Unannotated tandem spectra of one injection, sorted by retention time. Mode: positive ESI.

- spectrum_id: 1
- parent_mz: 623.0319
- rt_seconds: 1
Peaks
247.9352 : 14.80 | 415.9729 : 17.41 | 455.9930 : 46.61 |
457.9798 : 16.41 | 475.9951 : 21.49 | 477.9890 : 19.31 |
540.0046 : 100.00 | 541.0116 : 17.86 | 558.0203 : 23.66 |
623.0312 : 89.26

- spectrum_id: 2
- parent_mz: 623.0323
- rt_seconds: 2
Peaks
291.9486 : 30.88 | 393.9693 : 36.92 | 413.9794 : 20.34 |
415.9718 : 18.65 | 455.9905 : 41.62 | 477.9886 : 51.23 |
540.0030 : 100.00 | 541.0044 : 28.62 | 558.0169 : 29.76 |
623.0380 : 72.14

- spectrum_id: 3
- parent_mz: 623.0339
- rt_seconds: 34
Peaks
269.9363 : 20.55 | 351.9554 : 16.88 | 355.0165 : 14.68 |
393.9685 : 14.13 | 415.9703 : 23.12 | 475.9910 : 30.28 |
477.9935 : 48.27 | 540.0063 : 97.46 | 558.0193 : 36.87 |
623.0371 : 100.00

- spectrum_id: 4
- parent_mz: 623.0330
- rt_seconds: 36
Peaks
331.9579 : 31.69 | 373.9637 : 19.24 | 393.9701 : 19.05 |
415.9668 : 38.31 | 455.9872 : 20.76 | 475.9934 : 40.57 |
477.9907 : 42.45 | 540.0043 : 90.97 | 558.0140 : 39.44 |
623.0307 : 100.00

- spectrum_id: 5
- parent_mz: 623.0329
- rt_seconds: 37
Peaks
329.9629 : 20.06 | 351.9578 : 36.38 | 373.9598 : 21.58 |
413.9773 : 24.19 | 475.9950 : 18.94 | 477.9866 : 20.45 |
540.0050 : 88.16 | 541.0057 : 19.13 | 558.0161 : 76.17 |
623.0325 : 100.00

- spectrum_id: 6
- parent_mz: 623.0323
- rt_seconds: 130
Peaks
393.9764 : 21.22 | 413.9796 : 22.24 | 415.9727 : 28.69 |
455.9887 : 25.46 | 475.9980 : 32.77 | 477.9904 : 44.65 |
540.0095 : 100.00 | 541.0052 : 20.21 | 558.0146 : 20.88 |
623.0303 : 100.00

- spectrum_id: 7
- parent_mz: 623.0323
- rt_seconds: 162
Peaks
285.9553 : 18.76 | 331.9536 : 19.17 | 393.9707 : 26.75 |
413.9735 : 19.17 | 475.9904 : 22.95 | 477.9924 : 36.92 |
540.0040 : 86.21 | 558.0148 : 46.71 | 559.0297 : 21.36 |
623.0302 : 100.00

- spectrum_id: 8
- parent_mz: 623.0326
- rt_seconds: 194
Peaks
125.9915 : 17.34 | 391.9785 : 18.18 | 393.9719 : 28.67 |
415.9789 : 24.34 | 455.9901 : 23.51 | 477.9906 : 24.50 |
494.0005 : 16.83 | 540.0048 : 89.71 | 558.0167 : 29.18 |
623.0287 : 100.00

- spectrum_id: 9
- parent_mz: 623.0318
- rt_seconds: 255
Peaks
289.9385 : 39.47 | 351.9636 : 32.81 | 370.9518 : 27.43 |
393.9653 : 42.31 | 415.9734 : 25.63 | 475.9940 : 42.04 |
477.9901 : 65.36 | 540.0096 : 100.00 | 558.0164 : 26.40 |
623.0328 : 90.01

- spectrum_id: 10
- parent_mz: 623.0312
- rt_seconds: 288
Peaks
227.9241 : 17.65 | 415.9622 : 15.97 | 455.9952 : 22.97 |
475.9881 : 21.47 | 477.9915 : 36.79 | 540.0096 : 100.00 |
541.0018 : 28.30 | 558.0159 : 27.97 | 559.0125 : 15.48 |
623.0344 : 65.74

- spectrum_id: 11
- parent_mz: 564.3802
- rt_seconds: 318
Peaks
154.9392 : 26.88 | 239.0959 : 25.00 | 298.9185 : 25.47 |
350.9860 : 20.75 | 355.0084 : 22.17 | 381.0777 : 20.28 |
384.8550 : 23.58 | 436.8798 : 28.77 | 448.9911 : 24.53 |
564.3842 : 100.00

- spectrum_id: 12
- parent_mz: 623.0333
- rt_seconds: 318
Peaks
151.0083 : 19.45 | 395.9659 : 18.68 | 415.9740 : 22.18 |
455.9863 : 23.35 | 457.9806 : 26.46 | 477.9887 : 34.07 |
540.0057 : 100.00 | 541.0095 : 21.21 | 558.0118 : 29.98 |
623.0334 : 96.91

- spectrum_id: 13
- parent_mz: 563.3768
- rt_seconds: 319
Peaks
132.0092 : 9.43 | 151.0058 : 10.89 | 166.9825 : 8.45 |
198.8681 : 8.94 | 294.9013 : 7.32 | 296.8606 : 7.64 |
381.0281 : 8.29 | 434.9633 : 11.71 | 471.9479 : 7.32 |
563.3752 : 100.00

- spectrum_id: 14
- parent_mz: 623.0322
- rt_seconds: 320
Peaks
289.9445 : 21.43 | 290.9319 : 22.53 | 393.9698 : 28.56 |
413.9799 : 20.30 | 457.9923 : 21.65 | 475.9905 : 46.65 |
477.9953 : 20.08 | 540.0052 : 57.12 | 558.0100 : 36.81 |
623.0328 : 100.00

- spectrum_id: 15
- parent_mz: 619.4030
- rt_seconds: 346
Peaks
135.1010 : 20.46 | 274.9358 : 19.31 | 310.0140 : 18.74 |
311.9561 : 18.15 | 352.9477 : 18.15 | 371.0168 : 18.44 |
475.9881 : 25.07 | 540.0059 : 100.00 | 558.0135 : 37.18 |
619.3986 : 36.30

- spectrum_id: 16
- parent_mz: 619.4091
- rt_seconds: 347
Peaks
228.1343 : 20.23 | 289.9445 : 21.07 | 393.9728 : 39.04 |
415.9840 : 28.93 | 430.7974 : 21.35 | 475.9952 : 19.10 |
477.9909 : 47.19 | 540.0047 : 100.00 | 558.0175 : 26.12 |
619.4043 : 21.91

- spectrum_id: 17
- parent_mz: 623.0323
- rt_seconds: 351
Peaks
290.9305 : 38.91 | 353.9534 : 50.19 | 393.9673 : 58.99 |
455.9832 : 39.75 | 457.9791 : 35.98 | 475.9849 : 80.73 |
477.9961 : 53.96 | 540.0076 : 98.71 | 558.0210 : 53.96 |
623.0294 : 100.00

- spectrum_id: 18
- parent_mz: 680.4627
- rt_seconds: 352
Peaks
175.0347 : 55.23 | 224.9538 : 53.31 | 279.1708 : 49.53 |
477.9597 : 52.37 | 512.7736 : 55.23 | 538.8816 : 72.38 |
576.9982 : 51.42 | 656.6751 : 53.31 | 666.6049 : 50.47 |
680.4581 : 100.00

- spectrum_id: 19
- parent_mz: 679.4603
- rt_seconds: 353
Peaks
130.9977 : 8.80 | 253.0771 : 7.14 | 363.0953 : 9.86 |
387.8048 : 7.59 | 434.8337 : 7.28 | 444.8097 : 7.89 |
475.8414 : 7.28 | 545.4497 : 7.14 | 622.0269 : 11.99 |
679.4600 : 100.00

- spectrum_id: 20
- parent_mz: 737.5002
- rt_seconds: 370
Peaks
149.0141 : 9.11 | 176.1413 : 10.60 | 183.0945 : 9.27 |
184.0722 : 11.92 | 185.0822 : 14.40 | 228.1316 : 10.76 |
510.8901 : 10.60 | 642.9692 : 9.60 | 644.0034 : 9.60 |
737.5005 : 100.00

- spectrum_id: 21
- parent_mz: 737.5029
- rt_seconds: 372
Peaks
169.0203 : 13.59 | 247.0203 : 15.22 | 341.9620 : 13.35 |
384.7345 : 13.11 | 401.1655 : 13.11 | 520.2695 : 14.28 |
571.8871 : 13.35 | 591.5194 : 13.11 | 644.0122 : 16.63 |
737.5008 : 100.00

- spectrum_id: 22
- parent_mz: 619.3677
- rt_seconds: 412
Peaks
382.1183 : 37.33 | 393.9706 : 67.92 | 413.9745 : 43.07 |
455.9848 : 42.11 | 457.9826 : 49.29 | 477.9887 : 57.91 |
540.0075 : 100.00 | 541.0472 : 37.79 | 558.0220 : 45.46 |
619.3730 : 73.19

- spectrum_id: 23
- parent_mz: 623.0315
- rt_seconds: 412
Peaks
287.9512 : 28.99 | 289.9446 : 29.29 | 413.9739 : 32.11 |
457.9784 : 32.11 | 477.9909 : 39.90 | 540.0052 : 95.37 |
541.0125 : 30.86 | 558.0193 : 91.01 | 559.0179 : 34.59 |
623.0351 : 100.00

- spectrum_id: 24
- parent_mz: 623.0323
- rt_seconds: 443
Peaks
392.9781 : 40.31 | 413.9799 : 36.43 | 455.9879 : 55.85 |
461.0552 : 35.45 | 475.9883 : 51.48 | 477.9908 : 56.33 |
540.0079 : 100.00 | 558.0317 : 42.26 | 560.0129 : 41.75 |
623.0306 : 99.04

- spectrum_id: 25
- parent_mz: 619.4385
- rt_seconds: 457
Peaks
269.9352 : 31.10 | 288.9973 : 28.71 | 325.1175 : 31.10 |
393.9695 : 46.90 | 423.1162 : 30.62 | 455.9828 : 64.11 |
476.0063 : 33.96 | 540.0076 : 100.00 | 617.5775 : 29.17 |
619.4442 : 64.60

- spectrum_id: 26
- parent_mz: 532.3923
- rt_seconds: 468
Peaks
135.0064 : 27.42 | 143.0164 : 30.65 | 152.0529 : 24.19 |
197.0722 : 26.34 | 243.2916 : 32.26 | 249.1776 : 36.03 |
258.8785 : 21.50 | 284.8763 : 23.65 | 517.4304 : 23.12 |
532.3908 : 100.00

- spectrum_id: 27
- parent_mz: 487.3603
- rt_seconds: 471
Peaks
234.9340 : 7.82 | 261.1542 : 11.48 | 303.1782 : 7.99 |
309.8812 : 7.82 | 320.0482 : 9.32 | 329.6895 : 8.15 |
341.3224 : 8.48 | 449.3073 : 7.82 | 467.4193 : 8.15 |
487.3572 : 100.00

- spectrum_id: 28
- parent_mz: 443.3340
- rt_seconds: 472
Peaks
147.1175 : 7.50 | 191.1425 : 7.84 | 192.9580 : 10.22 |
198.9965 : 6.98 | 222.9696 : 7.50 | 259.1596 : 8.35 |
283.2577 : 9.20 | 309.1639 : 8.01 | 390.9820 : 8.18 |
443.3341 : 100.00

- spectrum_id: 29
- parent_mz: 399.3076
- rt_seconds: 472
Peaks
95.0864 : 14.42 | 164.9359 : 11.04 | 179.1030 : 10.81 |
202.1015 : 11.49 | 204.1953 : 9.23 | 231.0378 : 14.18 |
251.0069 : 13.29 | 334.8745 : 8.78 | 358.3683 : 7.43 |
399.3063 : 100.00

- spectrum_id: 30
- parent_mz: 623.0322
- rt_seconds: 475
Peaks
352.9443 : 59.99 | 393.9764 : 100.00 | 397.2375 : 33.51 |
455.9945 : 54.02 | 475.9956 : 34.01 | 535.4179 : 36.50 |
540.0093 : 81.48 | 558.0128 : 71.49 | 620.4294 : 43.00 |
623.0322 : 92.02

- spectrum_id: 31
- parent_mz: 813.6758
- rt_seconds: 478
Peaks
86.0909 : 8.92 | 155.0060 : 9.06 | 184.0739 : 100.00 |
185.0823 : 9.21 | 255.1465 : 10.68 | 391.2063 : 7.75 |
607.5563 : 10.09 | 675.6188 : 10.09 | 694.3829 : 11.40 |
759.6989 : 10.24

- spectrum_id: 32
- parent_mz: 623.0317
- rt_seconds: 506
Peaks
184.0749 : 34.88 | 264.2727 : 91.32 | 395.9669 : 46.68 |
413.9730 : 54.38 | 416.9573 : 41.54 | 475.9982 : 55.91 |
477.9851 : 35.39 | 540.0056 : 100.00 | 541.0062 : 48.21 |
623.0400 : 78.99

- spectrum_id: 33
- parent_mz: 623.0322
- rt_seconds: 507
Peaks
264.2686 : 30.38 | 326.2588 : 24.24 | 350.9490 : 23.47 |
413.9815 : 26.92 | 415.9794 : 25.00 | 477.0915 : 27.31 |
477.9876 : 29.63 | 540.0068 : 84.62 | 621.3682 : 23.85 |
623.0344 : 100.00

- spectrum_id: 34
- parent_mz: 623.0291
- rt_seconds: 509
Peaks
267.9372 : 35.97 | 293.2542 : 23.50 | 306.9521 : 26.70 |
331.9549 : 44.50 | 455.9841 : 37.38 | 475.9923 : 29.55 |
477.9863 : 32.75 | 540.0015 : 100.00 | 619.6200 : 24.56 |
623.0323 : 79.75

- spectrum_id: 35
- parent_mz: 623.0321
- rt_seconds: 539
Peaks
249.1809 : 37.74 | 252.2738 : 33.96 | 264.2673 : 48.58 |
351.9562 : 40.57 | 415.9682 : 37.26 | 477.9917 : 56.59 |
540.0046 : 97.64 | 558.0177 : 56.14 | 620.5466 : 50.93 |
623.0266 : 100.00

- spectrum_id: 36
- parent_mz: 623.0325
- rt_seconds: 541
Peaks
224.9901 : 22.36 | 252.2680 : 44.72 | 264.2714 : 43.29 |
283.2784 : 33.83 | 292.0101 : 19.20 | 475.9963 : 21.79 |
540.0103 : 100.00 | 544.8707 : 22.36 | 621.4122 : 24.93 |
623.0310 : 63.62

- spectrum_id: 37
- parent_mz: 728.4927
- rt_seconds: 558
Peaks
87.0546 : 15.15 | 117.0951 : 15.76 | 184.0737 : 32.89 |
186.1275 : 20.00 | 291.2154 : 14.09 | 589.5530 : 20.91 |
591.5323 : 41.21 | 685.4352 : 100.00 | 686.4373 : 45.61 |
725.5007 : 17.27

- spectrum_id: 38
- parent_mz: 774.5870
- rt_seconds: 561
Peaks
117.9625 : 11.60 | 134.0219 : 10.42 | 147.1201 : 11.09 |
162.9077 : 10.93 | 184.0717 : 100.00 | 195.0041 : 14.28 |
247.1359 : 11.26 | 270.2462 : 14.95 | 379.2216 : 11.93 |
675.6249 : 12.77

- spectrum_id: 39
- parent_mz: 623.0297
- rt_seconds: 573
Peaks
80.9502 : 17.61 | 264.2644 : 100.00 | 264.3310 : 16.03 |
265.2790 : 21.22 | 475.3385 : 15.58 | 477.9946 : 26.63 |
540.0056 : 39.73 | 558.0197 : 43.56 | 621.4098 : 29.12 |
623.0368 : 35.22

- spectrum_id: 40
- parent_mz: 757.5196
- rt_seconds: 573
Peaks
117.0896 : 11.52 | 157.1018 : 8.42 | 184.0725 : 100.00 |
185.0752 : 8.64 | 215.1434 : 13.06 | 244.1602 : 7.64 |
617.5729 : 8.20 | 619.5703 : 14.06 | 661.6179 : 8.42 |
757.5114 : 9.97

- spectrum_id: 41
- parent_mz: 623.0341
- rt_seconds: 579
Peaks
264.2695 : 100.00 | 265.2690 : 24.02 | 282.2823 : 25.60 |
283.2796 : 21.38 | 292.2885 : 19.79 | 415.9846 : 31.94 |
477.9913 : 68.34 | 540.0064 : 41.97 | 541.0072 : 20.06 |
623.0295 : 95.56

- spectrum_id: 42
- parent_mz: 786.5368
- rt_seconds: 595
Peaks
117.0908 : 23.39 | 118.0920 : 10.49 | 175.1336 : 13.66 |
184.0730 : 100.00 | 186.1279 : 15.04 | 233.1890 : 13.40 |
251.1865 : 13.02 | 284.8122 : 15.42 | 690.6737 : 11.63 |
784.0421 : 11.51

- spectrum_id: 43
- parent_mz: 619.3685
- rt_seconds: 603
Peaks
264.2676 : 100.00 | 282.2834 : 14.49 | 331.9547 : 23.22 |
353.9570 : 19.84 | 393.9774 : 16.27 | 477.9925 : 15.08 |
540.0110 : 45.04 | 558.0168 : 16.08 | 617.5984 : 15.87 |
619.3667 : 68.65

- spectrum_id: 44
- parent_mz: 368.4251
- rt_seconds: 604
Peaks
99.1236 : 10.42 | 126.0348 : 11.49 | 174.0528 : 8.72 |
184.0749 : 8.94 | 221.2339 : 8.51 | 324.3255 : 9.15 |
353.2805 : 6.17 | 366.3682 : 9.15 | 368.4247 : 100.00

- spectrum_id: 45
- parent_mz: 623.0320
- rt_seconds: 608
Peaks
264.2697 : 100.00 | 265.2761 : 40.25 | 282.2781 : 37.98 |
393.9730 : 21.16 | 455.9880 : 32.24 | 477.9839 : 48.89 |
540.0073 : 46.62 | 558.0128 : 34.29 | 621.3752 : 22.39 |
623.0307 : 70.85

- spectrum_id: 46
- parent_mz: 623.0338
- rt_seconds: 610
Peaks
79.0569 : 32.12 | 264.2687 : 95.35 | 265.2747 : 48.67 |
282.2754 : 100.00 | 415.9719 : 34.77 | 475.9938 : 35.42 |
477.9939 : 35.09 | 540.0090 : 77.49 | 604.6115 : 39.39 |
623.0303 : 88.74

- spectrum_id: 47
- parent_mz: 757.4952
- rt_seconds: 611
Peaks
87.0442 : 43.82 | 184.0737 : 100.00 | 200.1226 : 15.37 |
203.1267 : 18.21 | 229.1391 : 20.87 | 258.1615 : 22.58 |
261.1755 : 22.77 | 287.1827 : 14.99 | 319.2052 : 15.19 |
533.3374 : 15.75

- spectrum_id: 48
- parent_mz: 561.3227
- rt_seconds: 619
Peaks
120.9781 : 20.07 | 237.1846 : 11.57 | 281.2959 : 27.29 |
282.2779 : 71.63 | 300.8080 : 11.21 | 310.3107 : 100.00 |
327.3372 : 27.66 | 559.3787 : 15.19 | 559.5649 : 13.20 |
561.3260 : 40.33

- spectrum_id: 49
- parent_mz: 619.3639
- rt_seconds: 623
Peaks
264.2665 : 100.00 | 265.2749 : 47.17 | 404.9604 : 25.24 |
416.9545 : 25.59 | 477.9885 : 50.15 | 540.0030 : 40.53 |
541.0081 : 28.91 | 558.0104 : 27.56 | 559.0293 : 25.59 |
619.3688 : 80.42

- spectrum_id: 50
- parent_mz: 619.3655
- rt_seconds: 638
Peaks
123.1194 : 25.46 | 167.0079 : 25.10 | 189.1062 : 28.83 |
264.2666 : 65.53 | 477.9908 : 50.20 | 540.0025 : 67.77 |
558.0150 : 36.69 | 559.5181 : 28.83 | 616.8179 : 25.46 |
619.3644 : 100.00

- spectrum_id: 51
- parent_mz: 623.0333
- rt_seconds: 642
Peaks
184.9819 : 22.69 | 226.8840 : 28.01 | 264.2699 : 93.67 |
282.2889 : 23.42 | 341.0064 : 24.47 | 359.1741 : 23.77 |
540.0026 : 25.53 | 620.3707 : 40.77 | 621.3810 : 26.25 |
623.0272 : 100.00

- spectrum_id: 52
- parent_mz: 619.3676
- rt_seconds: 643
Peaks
124.0873 : 18.41 | 262.2666 : 18.41 | 264.2650 : 100.00 |
288.1836 : 18.71 | 331.9490 : 19.63 | 414.9700 : 27.61 |
477.9879 : 23.01 | 515.3111 : 27.00 | 540.0128 : 32.81 |
619.3616 : 64.75

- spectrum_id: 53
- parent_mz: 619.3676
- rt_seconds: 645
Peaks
179.1886 : 32.52 | 181.1176 : 33.98 | 264.2700 : 72.31 |
265.2679 : 35.42 | 333.9412 : 34.47 | 396.0067 : 34.47 |
477.9891 : 52.44 | 540.0038 : 33.98 | 573.3621 : 37.87 |
619.3759 : 100.00

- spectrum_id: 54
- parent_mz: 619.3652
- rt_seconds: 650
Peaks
107.9669 : 32.67 | 257.2746 : 32.18 | 262.2545 : 40.60 |
263.2619 : 38.11 | 264.2694 : 81.69 | 291.2384 : 32.18 |
331.9521 : 40.60 | 558.0134 : 34.64 | 573.3654 : 57.42 |
619.3688 : 100.00

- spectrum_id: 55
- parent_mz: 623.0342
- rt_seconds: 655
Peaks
51.9718 : 55.67 | 264.2684 : 93.54 | 265.2677 : 100.00 |
282.2785 : 86.30 | 404.1646 : 58.86 | 477.9911 : 79.06 |
540.0106 : 62.08 | 540.0685 : 57.24 | 604.6343 : 68.54 |
620.3647 : 67.76

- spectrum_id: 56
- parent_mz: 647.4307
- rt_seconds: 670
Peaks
122.9319 : 14.15 | 239.1266 : 13.42 | 239.2280 : 13.42 |
264.2681 : 100.00 | 281.2673 : 14.39 | 282.2773 : 29.52 |
313.0840 : 17.08 | 359.1365 : 15.61 | 588.5297 : 13.66 |
647.4273 : 50.73

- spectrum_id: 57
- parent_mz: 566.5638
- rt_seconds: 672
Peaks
165.9508 : 13.87 | 217.1133 : 16.56 | 264.2662 : 34.57 |
281.2976 : 14.70 | 282.2781 : 91.94 | 299.2978 : 18.23 |
310.3110 : 100.00 | 311.3209 : 14.49 | 312.3150 : 23.19 |
327.3367 : 31.47

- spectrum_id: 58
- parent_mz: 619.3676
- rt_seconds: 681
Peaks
216.9202 : 25.24 | 264.2664 : 64.40 | 283.2677 : 20.39 |
340.4046 : 21.36 | 429.1156 : 25.56 | 477.9870 : 29.79 |
490.2849 : 27.51 | 540.0049 : 34.96 | 558.0128 : 33.67 |
619.3649 : 100.00

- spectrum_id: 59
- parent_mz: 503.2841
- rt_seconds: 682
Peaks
80.9466 : 13.95 | 101.9879 : 13.18 | 135.0015 : 13.95 |
236.9918 : 13.44 | 274.1188 : 13.95 | 400.2298 : 12.66 |
457.2786 : 23.77 | 501.1814 : 13.70 | 501.3758 : 19.12 |
503.2818 : 100.00

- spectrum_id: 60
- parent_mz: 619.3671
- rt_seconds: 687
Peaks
87.0454 : 31.47 | 162.9079 : 27.59 | 190.9040 : 37.50 |
264.2687 : 100.00 | 265.2697 : 67.68 | 282.2768 : 31.47 |
337.9892 : 26.29 | 496.0116 : 27.15 | 540.0029 : 34.91 |
619.3718 : 94.38

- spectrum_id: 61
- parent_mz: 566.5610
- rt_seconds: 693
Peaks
135.0271 : 18.44 | 264.2688 : 43.90 | 282.2792 : 100.00 |
283.2800 : 33.25 | 310.3123 : 87.55 | 311.3165 : 36.62 |
311.3596 : 16.88 | 327.3345 : 24.16 | 372.7881 : 17.66 |
564.5078 : 20.78

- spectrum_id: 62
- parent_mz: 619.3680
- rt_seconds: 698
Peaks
184.2066 : 13.04 | 264.2671 : 12.39 | 279.0676 : 12.61 |
336.9727 : 16.03 | 440.3846 : 14.32 | 455.9857 : 13.89 |
515.3286 : 15.17 | 539.9978 : 31.84 | 606.3848 : 12.61 |
619.3663 : 100.00

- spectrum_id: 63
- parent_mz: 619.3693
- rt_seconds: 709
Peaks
126.0260 : 14.66 | 264.2646 : 27.78 | 282.2783 : 15.10 |
283.2718 : 23.19 | 353.7555 : 12.70 | 393.9681 : 15.98 |
478.0031 : 27.78 | 540.0074 : 14.66 | 616.5789 : 17.72 |
619.3672 : 100.00

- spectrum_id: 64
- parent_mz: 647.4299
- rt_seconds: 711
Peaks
95.8967 : 12.93 | 210.9978 : 13.15 | 262.2413 : 13.57 |
264.2664 : 100.00 | 265.2704 : 27.15 | 265.3051 : 21.56 |
266.2676 : 16.16 | 282.2820 : 15.94 | 309.2693 : 12.93 |
587.5451 : 20.26

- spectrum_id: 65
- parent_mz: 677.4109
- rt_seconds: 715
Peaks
123.1310 : 13.56 | 207.1785 : 11.44 | 264.2812 : 9.51 |
266.9210 : 9.33 | 292.3058 : 9.33 | 387.2042 : 10.03 |
455.3169 : 10.57 | 577.5221 : 9.86 | 675.3932 : 9.51 |
677.4092 : 100.00

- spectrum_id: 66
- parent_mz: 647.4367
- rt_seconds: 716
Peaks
117.0916 : 11.27 | 135.1331 : 10.55 | 156.9920 : 11.64 |
264.2666 : 100.00 | 282.2764 : 25.63 | 283.2822 : 11.09 |
389.2580 : 10.55 | 487.3135 : 12.92 | 643.1844 : 12.55 |
645.6369 : 14.37

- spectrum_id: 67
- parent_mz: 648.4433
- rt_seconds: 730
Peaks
117.1115 : 17.90 | 131.8791 : 17.63 | 200.1346 : 18.69 |
203.1351 : 17.63 | 215.1417 : 20.00 | 264.2696 : 100.00 |
282.2776 : 37.11 | 611.9170 : 21.31 | 632.6398 : 20.00 |
633.6293 : 21.06

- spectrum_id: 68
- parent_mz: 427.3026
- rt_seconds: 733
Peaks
133.9619 : 18.29 | 190.9008 : 13.71 | 191.8991 : 16.86 |
245.1583 : 13.71 | 267.1307 : 13.71 | 299.2140 : 13.15 |
371.1545 : 14.28 | 371.2311 : 19.71 | 425.2822 : 13.43 |
427.3026 : 100.00

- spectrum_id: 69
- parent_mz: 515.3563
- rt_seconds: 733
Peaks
228.2334 : 12.02 | 268.9890 : 13.29 | 284.2670 : 18.57 |
315.1802 : 12.02 | 345.1707 : 14.14 | 381.7985 : 20.25 |
427.2604 : 13.71 | 428.0415 : 12.87 | 453.3063 : 14.34 |
515.3527 : 100.00

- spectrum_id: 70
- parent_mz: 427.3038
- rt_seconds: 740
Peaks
140.1426 : 11.77 | 174.1340 : 11.77 | 184.8820 : 11.77 |
199.1622 : 10.68 | 295.1535 : 11.33 | 339.1628 : 10.02 |
343.2567 : 13.94 | 379.2253 : 12.42 | 425.2868 : 10.68 |
427.3019 : 100.00

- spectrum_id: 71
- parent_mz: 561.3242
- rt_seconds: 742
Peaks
148.0958 : 20.34 | 206.8942 : 15.04 | 264.2796 : 17.27 |
310.3083 : 14.21 | 493.0095 : 17.55 | 499.1771 : 13.93 |
515.3234 : 20.06 | 559.3839 : 74.37 | 559.5150 : 60.16 |
561.3262 : 100.00

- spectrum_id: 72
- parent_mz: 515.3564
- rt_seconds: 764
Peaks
146.1381 : 13.35 | 216.0988 : 12.22 | 218.9161 : 12.89 |
256.2617 : 20.14 | 284.2628 : 17.20 | 290.0702 : 15.38 |
344.8206 : 13.81 | 361.2083 : 13.12 | 381.8004 : 11.99 |
515.3547 : 100.00

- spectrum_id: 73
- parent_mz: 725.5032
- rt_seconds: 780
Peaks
258.1655 : 17.02 | 397.2688 : 13.95 | 430.9007 : 13.95 |
588.9882 : 14.42 | 607.3965 : 16.31 | 685.4328 : 100.00 |
686.4337 : 22.94 | 687.4438 : 15.12 | 721.6269 : 15.12 |
725.5074 : 16.31

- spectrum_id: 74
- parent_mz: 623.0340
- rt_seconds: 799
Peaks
90.9741 : 38.55 | 140.9722 : 42.77 | 151.9157 : 37.97 |
233.9661 : 38.55 | 373.9597 : 45.78 | 393.9676 : 53.63 |
438.2856 : 41.57 | 476.0133 : 39.17 | 540.0025 : 84.36 |
623.0306 : 100.00

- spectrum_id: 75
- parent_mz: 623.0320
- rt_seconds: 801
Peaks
332.7430 : 24.08 | 348.0170 : 24.08 | 351.9669 : 26.28 |
373.9649 : 38.32 | 475.9905 : 27.73 | 478.0035 : 23.35 |
540.0045 : 65.66 | 559.0298 : 24.45 | 560.4972 : 23.35 |
623.0388 : 100.00

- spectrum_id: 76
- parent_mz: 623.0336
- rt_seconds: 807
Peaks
331.9567 : 32.70 | 351.9584 : 38.96 | 393.9752 : 25.35 |
415.9753 : 33.26 | 455.9855 : 25.89 | 475.9909 : 27.53 |
477.9873 : 84.51 | 540.0065 : 33.53 | 541.0139 : 32.97 |
623.0322 : 100.00

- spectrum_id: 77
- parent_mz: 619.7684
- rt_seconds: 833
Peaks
306.9697 : 14.93 | 349.3792 : 14.73 | 369.3877 : 14.54 |
393.9695 : 24.56 | 413.9747 : 21.02 | 439.4599 : 17.48 |
455.9911 : 29.27 | 475.9903 : 16.50 | 477.9845 : 23.57 |
540.0077 : 100.00

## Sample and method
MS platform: maXis
Run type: blank
Study: CF Strains ASM Media
MassIVE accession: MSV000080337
